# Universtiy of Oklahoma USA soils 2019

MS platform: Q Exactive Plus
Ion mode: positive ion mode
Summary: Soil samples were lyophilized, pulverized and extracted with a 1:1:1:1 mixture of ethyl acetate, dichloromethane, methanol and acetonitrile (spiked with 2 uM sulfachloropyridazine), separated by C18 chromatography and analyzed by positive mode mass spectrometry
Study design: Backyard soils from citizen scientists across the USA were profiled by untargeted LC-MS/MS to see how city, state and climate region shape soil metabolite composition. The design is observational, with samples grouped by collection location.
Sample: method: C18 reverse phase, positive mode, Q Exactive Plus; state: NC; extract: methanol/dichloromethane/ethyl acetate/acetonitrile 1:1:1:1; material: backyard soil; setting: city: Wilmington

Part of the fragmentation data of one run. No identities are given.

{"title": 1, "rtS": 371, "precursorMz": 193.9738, "ions": [[135.0440,1000],[58.0658,242],[107.0494,164],[176.0704,31]]}

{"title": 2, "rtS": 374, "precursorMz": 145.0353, "ions": [[122.0193,1000],[145.0351,242],[121.9662,157],[97.0079,148],[62.9297,61],[78.9975,60],[60.9871,39],[104.0088,39]]}

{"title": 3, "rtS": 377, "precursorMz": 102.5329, "ions": [[56.9655,1000],[79.0183,386],[88.0236,183],[70.0130,113]]}

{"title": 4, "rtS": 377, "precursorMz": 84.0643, "ions": [[56.0502,1000],[72.0781,63],[69.0149,33]]}

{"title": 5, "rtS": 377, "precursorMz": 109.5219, "ions": [[87.0044,1000],[77.9992,139],[96.0095,102],[86.0068,45],[72.9376,38],[90.9480,35]]}

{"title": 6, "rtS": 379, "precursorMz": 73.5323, "ions": [[56.0502,1000],[57.0341,238],[56.0582,164],[55.0549,116]]}

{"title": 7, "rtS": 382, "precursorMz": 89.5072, "ions": [[72.0813,1000],[61.0291,185],[72.0449,76],[70.0655,70]]}

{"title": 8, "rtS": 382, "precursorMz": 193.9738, "ions": [[135.0440,1000],[58.0658,266],[107.0494,174]]}

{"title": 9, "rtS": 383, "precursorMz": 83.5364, "ions": [[56.0501,1000],[63.8096,407],[63.3556,382],[52.9101,345]]}

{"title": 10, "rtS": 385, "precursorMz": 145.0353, "ions": [[122.0193,1000],[145.0351,234],[121.9663,220],[97.0080,125],[62.9297,83],[78.9975,70],[104.0090,38],[103.9560,34],[60.9871,32]]}

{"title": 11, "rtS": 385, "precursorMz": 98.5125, "ions": [[56.9655,1000]]}

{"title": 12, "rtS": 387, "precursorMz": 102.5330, "ions": [[56.9655,1000],[79.0184,347],[88.0237,167],[70.0131,98]]}

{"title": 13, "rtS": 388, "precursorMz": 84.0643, "ions": [[56.0502,1000],[71.9113,40],[69.0580,40]]}

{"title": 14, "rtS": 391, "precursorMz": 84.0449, "ions": [[84.0449,1000],[56.0502,222]]}

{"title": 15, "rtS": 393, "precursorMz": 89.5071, "ions": [[72.0814,1000],[72.0449,232],[61.0290,218],[61.0692,44]]}

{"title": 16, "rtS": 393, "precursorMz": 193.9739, "ions": [[135.0440,1000],[58.0658,231],[107.0494,205],[176.0704,36],[152.9469,33]]}

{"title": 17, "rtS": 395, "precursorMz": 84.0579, "ions": [[84.0560,1000],[56.0502,795]]}

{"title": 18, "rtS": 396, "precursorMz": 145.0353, "ions": [[122.0193,1000],[121.9662,278],[145.0351,255],[97.0080,124],[62.9297,124],[78.9976,70],[84.9602,52],[103.9559,48],[104.0088,38]]}

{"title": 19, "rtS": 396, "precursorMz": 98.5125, "ions": [[56.9655,1000],[70.0804,64],[57.0455,48]]}

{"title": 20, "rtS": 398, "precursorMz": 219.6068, "ions": [[56.9655,1000],[57.0706,624],[185.0828,407],[176.0770,321],[208.0986,302],[194.0882,231],[164.0779,161],[175.1122,158],[135.0385,118],[155.0721,108]]}

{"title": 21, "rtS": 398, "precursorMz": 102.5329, "ions": [[56.9655,1000],[79.0184,399],[88.0236,225],[70.0132,125]]}

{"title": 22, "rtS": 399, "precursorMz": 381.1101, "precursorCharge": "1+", "ions": [[171.0623,1000],[336.0154,252],[332.4017,215],[365.1299,202]]}

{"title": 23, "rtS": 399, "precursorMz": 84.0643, "ions": [[56.0502,1000],[74.0980,36]]}

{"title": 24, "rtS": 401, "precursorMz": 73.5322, "ions": [[56.0502,1000],[70.5566,495],[57.0343,149],[70.5532,144],[63.5583,114],[54.7152,111],[55.2826,101]]}

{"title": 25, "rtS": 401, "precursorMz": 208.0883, "ions": [[84.9601,1000],[143.9967,232],[125.9862,191],[102.9705,161],[167.0127,88],[120.9808,39],[56.9655,33]]}

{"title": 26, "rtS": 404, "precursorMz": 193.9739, "ions": [[135.0440,1000],[58.0658,262],[107.0493,196],[176.0705,42]]}

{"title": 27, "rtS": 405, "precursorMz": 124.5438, "ions": [[83.0608,1000],[107.0606,324],[84.0560,250],[84.0448,164]]}

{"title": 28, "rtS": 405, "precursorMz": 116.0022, "ions": [[70.0657,1000],[56.9654,79],[88.0759,39]]}

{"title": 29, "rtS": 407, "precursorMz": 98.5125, "ions": [[56.9655,1000],[57.0454,56]]}

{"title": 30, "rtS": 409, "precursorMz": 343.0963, "ions": [[297.0639,1000],[253.0743,881],[56.9655,572],[279.0533,545],[149.0485,408],[271.0851,312],[302.0689,288],[197.0122,259],[320.0801,222],[105.0338,200]]}

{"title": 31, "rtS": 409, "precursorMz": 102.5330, "ions": [[56.9655,1000],[79.0183,380],[88.0235,160],[70.0132,130]]}

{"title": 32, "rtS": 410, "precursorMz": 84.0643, "ions": [[56.0502,1000],[55.0547,43]]}

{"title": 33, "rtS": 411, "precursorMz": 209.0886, "ions": [[84.9601,1000],[143.9970,179],[102.9707,171],[125.9861,159],[85.9635,158],[144.9998,89],[126.9891,66],[56.9653,66],[57.0705,64],[167.0129,61]]}

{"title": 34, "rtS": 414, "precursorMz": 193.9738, "ions": [[135.0440,1000],[58.0658,236],[107.0493,183]]}

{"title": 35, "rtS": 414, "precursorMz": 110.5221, "ions": [[87.0044,1000],[88.0045,271],[77.9992,141],[97.0098,130],[96.0096,119],[56.9655,117],[88.0235,106],[72.9376,65],[99.0139,62],[60.0451,51]]}

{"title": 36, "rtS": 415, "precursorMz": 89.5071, "ions": [[72.0814,1000],[61.0291,323],[72.0449,75]]}

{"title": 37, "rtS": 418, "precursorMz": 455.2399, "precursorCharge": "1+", "ions": [[455.2401,1000],[70.9929,105],[413.4933,29],[296.7257,28],[296.0774,26]]}

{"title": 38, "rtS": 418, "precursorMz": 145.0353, "ions": [[122.0193,1000],[121.9662,571],[145.0350,269],[62.9297,251],[97.0079,99],[103.9558,74],[78.9974,60],[84.9601,54],[60.9871,47]]}

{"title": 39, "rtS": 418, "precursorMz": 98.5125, "ions": [[56.9655,1000],[57.0455,89]]}

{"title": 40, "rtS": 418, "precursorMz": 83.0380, "ions": [[70.2148,1000],[70.2188,716],[56.0502,479],[76.9715,278],[52.3898,267]]}

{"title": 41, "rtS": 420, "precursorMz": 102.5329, "ions": [[56.9655,1000],[79.0183,362],[88.0236,187],[70.0131,41]]}

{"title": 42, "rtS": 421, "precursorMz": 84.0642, "ions": [[56.0501,1000],[67.0551,56],[80.9335,52]]}

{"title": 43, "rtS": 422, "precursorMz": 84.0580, "ions": [[84.0560,1000],[56.0502,595]]}

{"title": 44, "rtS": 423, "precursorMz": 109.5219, "ions": [[87.0045,1000],[96.0096,132],[77.9992,129],[86.0068,54],[72.9375,42],[69.0452,38],[90.9481,35],[98.0139,30]]}

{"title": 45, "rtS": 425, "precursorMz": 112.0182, "ions": [[89.0023,1000],[98.0074,542],[77.0132,535],[69.9599,442],[56.9655,310],[68.0080,76],[112.0173,73],[100.0291,66],[95.0239,65],[100.0113,62]]}

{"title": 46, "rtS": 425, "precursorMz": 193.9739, "ions": [[135.0440,1000],[58.0658,258],[107.0493,206],[176.0704,32]]}

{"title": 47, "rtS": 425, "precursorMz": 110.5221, "ions": [[87.0044,1000],[88.0046,211],[97.0099,165],[77.9992,139],[96.0096,119],[56.9655,93],[99.0137,85],[88.0236,79],[72.9376,72],[60.0451,52]]}

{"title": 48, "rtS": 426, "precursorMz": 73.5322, "ions": [[56.0502,1000],[57.0343,526],[57.0705,174],[61.1788,146],[62.9419,139],[68.1457,135],[59.3863,115]]}

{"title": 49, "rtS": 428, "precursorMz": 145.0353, "ions": [[122.0193,1000],[121.9663,832],[62.9297,342],[145.0353,272],[97.0077,120],[70.0330,119],[103.9558,117],[78.9975,75],[84.9601,65]]}

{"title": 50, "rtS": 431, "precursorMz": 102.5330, "ions": [[56.9655,1000],[79.0184,376],[88.0237,108],[70.0132,96]]}

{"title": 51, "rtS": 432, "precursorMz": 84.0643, "ions": [[56.0502,1000]]}

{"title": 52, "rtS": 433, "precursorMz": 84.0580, "ions": [[84.0560,1000],[56.0502,655]]}

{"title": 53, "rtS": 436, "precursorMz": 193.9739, "ions": [[135.0440,1000],[58.0658,247],[107.0493,169]]}

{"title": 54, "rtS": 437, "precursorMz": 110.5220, "ions": [[87.0045,1000],[88.0046,244],[97.0099,148],[77.9992,118],[96.0097,91],[88.0234,84],[99.0141,75],[56.9655,71],[72.9375,67],[69.0453,66]]}

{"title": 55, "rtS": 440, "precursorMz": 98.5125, "ions": [[56.9655,1000],[57.0454,108],[70.9902,43],[56.0503,36],[70.0657,31]]}

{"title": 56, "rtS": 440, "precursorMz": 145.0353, "ions": [[121.9662,1000],[122.0193,686],[62.9297,478],[145.0350,201],[103.9559,152],[97.0080,89],[70.9012,70],[84.9600,37]]}

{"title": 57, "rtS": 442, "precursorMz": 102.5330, "ions": [[56.9655,1000],[79.0183,320],[88.0238,119],[70.0132,106]]}

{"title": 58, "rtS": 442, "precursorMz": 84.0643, "ions": [[56.0503,1000]]}

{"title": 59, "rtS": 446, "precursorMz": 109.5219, "ions": [[87.0044,1000],[77.9992,136],[96.0096,118],[69.0453,47],[72.9376,45],[98.0138,44],[86.0066,40]]}

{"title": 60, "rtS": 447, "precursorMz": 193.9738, "ions": [[135.0440,1000],[58.0658,324],[107.0493,178]]}

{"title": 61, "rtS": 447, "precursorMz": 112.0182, "ions": [[89.0023,1000],[98.0075,745],[77.0134,339],[112.0182,253],[68.0080,186],[79.9971,94],[56.9656,74],[100.0111,65],[88.0047,63],[86.0187,53]]}

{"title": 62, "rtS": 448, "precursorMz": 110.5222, "ions": [[87.0044,1000],[88.0045,262],[97.0098,144],[77.9992,138],[96.0096,131],[99.0138,87],[72.9375,72],[88.0235,61],[69.0453,59],[56.9655,52]]}

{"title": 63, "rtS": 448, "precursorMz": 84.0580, "ions": [[84.0559,1000],[56.0502,734]]}

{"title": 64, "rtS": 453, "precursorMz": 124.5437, "ions": [[83.0608,1000],[107.0607,235],[84.0560,189],[84.0449,106]]}

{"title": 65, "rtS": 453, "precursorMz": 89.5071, "ions": [[72.0813,1000],[61.0291,283],[72.0450,138]]}

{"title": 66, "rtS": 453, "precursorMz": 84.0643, "ions": [[56.0502,1000],[67.0549,69]]}

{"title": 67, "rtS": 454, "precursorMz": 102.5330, "ions": [[56.9655,1000],[79.0184,456],[88.0237,210],[70.0133,93]]}

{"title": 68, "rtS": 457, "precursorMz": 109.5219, "ions": [[87.0044,1000],[77.9992,134],[96.0096,117],[69.0453,50],[98.0139,43],[86.0067,40],[72.9376,36],[90.9482,34]]}

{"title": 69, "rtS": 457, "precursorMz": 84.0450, "ions": [[84.0448,1000],[56.0502,183]]}

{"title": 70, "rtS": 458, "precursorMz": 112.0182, "ions": [[89.0024,1000],[98.0076,639],[112.0181,315],[77.0134,74],[56.9653,72],[86.0182,55],[88.0047,47],[68.0079,39],[84.0810,38],[101.0113,36]]}

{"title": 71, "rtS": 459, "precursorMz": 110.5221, "ions": [[87.0044,1000],[88.0046,433],[97.0098,235],[96.0097,149],[77.9993,129],[69.0453,88],[88.0235,77],[99.0139,69],[72.9376,58],[90.9481,46]]}

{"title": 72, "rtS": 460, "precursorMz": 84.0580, "ions": [[84.0560,1000],[56.0502,570],[76.0556,32]]}

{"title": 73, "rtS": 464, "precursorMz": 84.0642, "ions": [[56.0502,1000],[65.0392,83],[58.9351,53],[53.9871,50]]}

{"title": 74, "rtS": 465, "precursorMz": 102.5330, "ions": [[56.9655,1000],[79.0184,375],[88.0235,240],[70.0131,115]]}

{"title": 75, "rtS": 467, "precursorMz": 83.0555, "ions": [[56.0501,1000],[81.0816,262],[55.0791,254]]}

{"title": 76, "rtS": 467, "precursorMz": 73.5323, "ions": [[56.0502,1000],[57.0341,255],[56.0582,241],[56.9456,135],[56.2343,128],[59.2848,113]]}

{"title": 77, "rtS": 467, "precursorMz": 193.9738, "ions": [[135.0440,1000],[58.0658,253],[107.0493,189],[176.0704,37],[152.9474,33]]}

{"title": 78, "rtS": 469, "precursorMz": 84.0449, "ions": [[84.0449,1000],[56.0502,234]]}

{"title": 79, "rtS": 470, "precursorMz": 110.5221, "ions": [[87.0045,1000],[88.0046,603],[97.0099,351],[96.0097,126],[77.9994,113],[69.0454,96],[72.9376,86],[99.0136,62],[90.9482,50],[70.0658,50]]}

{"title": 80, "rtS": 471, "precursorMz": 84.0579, "ions": [[84.0560,1000],[56.0501,628],[67.0297,32],[56.9492,30]]}

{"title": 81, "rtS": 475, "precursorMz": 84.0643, "ions": [[56.0502,1000],[67.0548,49]]}

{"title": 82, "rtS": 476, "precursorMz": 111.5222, "ions": [[88.0046,1000],[97.0097,669],[89.0024,507],[98.0074,271]]}

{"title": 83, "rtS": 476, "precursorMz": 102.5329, "ions": [[56.9655,1000],[79.0184,349],[88.0237,196],[70.0131,85]]}

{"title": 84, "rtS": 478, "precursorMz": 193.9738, "ions": [[135.0440,1000],[58.0658,241],[107.0494,206]]}

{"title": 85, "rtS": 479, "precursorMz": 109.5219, "ions": [[87.0044,1000],[77.9992,145],[98.0139,106],[96.0096,90],[69.0453,78],[72.9377,56],[90.9480,33],[74.9983,32]]}

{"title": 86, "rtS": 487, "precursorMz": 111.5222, "ions": [[88.0046,1000],[89.0023,559],[97.0098,534],[98.0077,359],[70.0658,51],[79.9973,41],[52.9737,33],[53.9917,32],[56.9655,32],[95.0245,31]]}

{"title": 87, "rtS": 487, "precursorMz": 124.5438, "ions": [[83.0608,1000],[107.0605,268],[84.0560,213],[84.0449,131]]}

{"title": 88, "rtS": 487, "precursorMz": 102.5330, "ions": [[56.9655,1000],[79.0184,360],[88.0234,154],[70.0129,32]]}

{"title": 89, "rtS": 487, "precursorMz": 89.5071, "ions": [[72.0814,1000],[61.0292,112],[60.9960,52]]}

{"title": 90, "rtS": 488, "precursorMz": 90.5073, "ions": [[72.0814,1000],[75.1726,54]]}

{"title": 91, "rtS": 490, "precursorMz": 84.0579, "ions": [[84.0560,1000],[56.0502,454]]}

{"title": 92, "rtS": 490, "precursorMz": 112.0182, "ions": [[89.0023,1000],[98.0075,579],[112.0180,255],[79.9969,67],[88.0046,36],[101.0116,34]]}

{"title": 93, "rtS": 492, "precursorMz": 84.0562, "ions": [[84.0559,1000],[56.0502,578]]}

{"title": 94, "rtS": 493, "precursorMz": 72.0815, "ions": [[72.0813,1000],[55.0549,399],[57.0580,131],[55.0186,23],[51.3891,14],[53.3479,12]]}

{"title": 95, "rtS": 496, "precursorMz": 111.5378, "ions": [[88.0046,1000],[97.0098,849],[89.0023,752],[98.0077,490],[70.0657,74],[106.0149,64],[100.0109,60],[57.9355,34]]}

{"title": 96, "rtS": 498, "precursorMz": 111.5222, "ions": [[88.0046,1000],[97.0099,461],[89.0023,403],[98.0076,257],[107.0130,31],[70.0293,30]]}

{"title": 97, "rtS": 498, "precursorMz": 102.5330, "ions": [[56.9655,1000],[79.0184,449],[88.0236,127],[70.0131,111]]}

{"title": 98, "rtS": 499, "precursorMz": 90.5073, "ions": [[72.0814,1000],[71.0929,48]]}

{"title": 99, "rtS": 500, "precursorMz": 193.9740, "ions": [[135.0440,1000],[58.0658,249],[107.0494,192]]}

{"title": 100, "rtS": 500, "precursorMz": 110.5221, "ions": [[88.0046,1000],[97.0099,574],[87.0044,358],[69.0453,144],[77.9993,64],[78.9993,55],[96.0095,48],[106.0153,46],[70.0657,41],[99.0141,39]]}

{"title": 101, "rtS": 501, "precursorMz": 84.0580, "ions": [[84.0560,1000],[56.0502,503],[76.0701,30],[68.9448,27],[57.9513,27]]}

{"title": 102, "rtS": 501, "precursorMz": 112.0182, "ions": [[89.0024,1000],[98.0076,610],[112.0181,349],[88.0046,76],[79.9972,62],[70.0657,44]]}

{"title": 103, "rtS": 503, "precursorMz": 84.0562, "ions": [[84.0560,1000],[56.0502,550]]}

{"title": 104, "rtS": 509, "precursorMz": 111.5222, "ions": [[88.0046,1000],[97.0099,571],[89.0023,413],[98.0076,255],[78.9996,66],[70.0656,64]]}

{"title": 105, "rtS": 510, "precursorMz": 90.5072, "ions": [[72.0813,1000],[70.0660,71],[62.9826,63]]}

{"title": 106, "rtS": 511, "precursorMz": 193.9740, "ions": [[135.0440,1000],[58.0658,290],[107.0493,189],[176.0701,46]]}

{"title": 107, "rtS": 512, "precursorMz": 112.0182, "ions": [[89.0024,1000],[98.0076,646],[112.0182,320],[88.0046,91],[79.9973,50],[101.0112,48],[70.0658,44]]}

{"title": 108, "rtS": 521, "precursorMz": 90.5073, "ions": [[72.0813,1000],[71.9376,94],[65.0393,56]]}

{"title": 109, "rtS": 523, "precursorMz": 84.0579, "ions": [[84.0560,1000],[56.0502,349],[57.0536,155],[67.0551,25]]}

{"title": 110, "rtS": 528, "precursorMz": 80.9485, "ions": [[54.0346,1000],[80.9483,203],[79.0547,98],[56.0785,45]]}

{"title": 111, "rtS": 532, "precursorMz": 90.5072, "ions": [[72.0814,1000],[73.9695,63]]}

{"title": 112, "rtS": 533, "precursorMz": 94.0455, "ions": [[71.0296,1000],[80.0351,117],[72.0289,93],[62.0242,82]]}

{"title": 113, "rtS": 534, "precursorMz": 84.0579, "ions": [[84.0560,1000],[56.0502,500],[57.0535,271],[77.1011,16]]}

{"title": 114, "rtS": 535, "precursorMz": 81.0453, "ions": [[54.0346,1000],[81.0453,982],[69.9910,337],[79.0548,211]]}

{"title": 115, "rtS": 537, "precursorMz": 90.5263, "ions": [[72.0813,1000],[67.0712,64],[88.8836,54],[78.9742,53]]}

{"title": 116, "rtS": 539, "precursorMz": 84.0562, "ions": [[84.0560,1000],[56.0502,511],[57.0536,401]]}

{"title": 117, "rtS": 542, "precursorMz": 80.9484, "ions": [[54.0346,1000],[80.9485,141],[79.0550,39]]}

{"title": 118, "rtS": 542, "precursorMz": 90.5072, "ions": [[72.0813,1000],[70.0659,61],[62.9821,52]]}
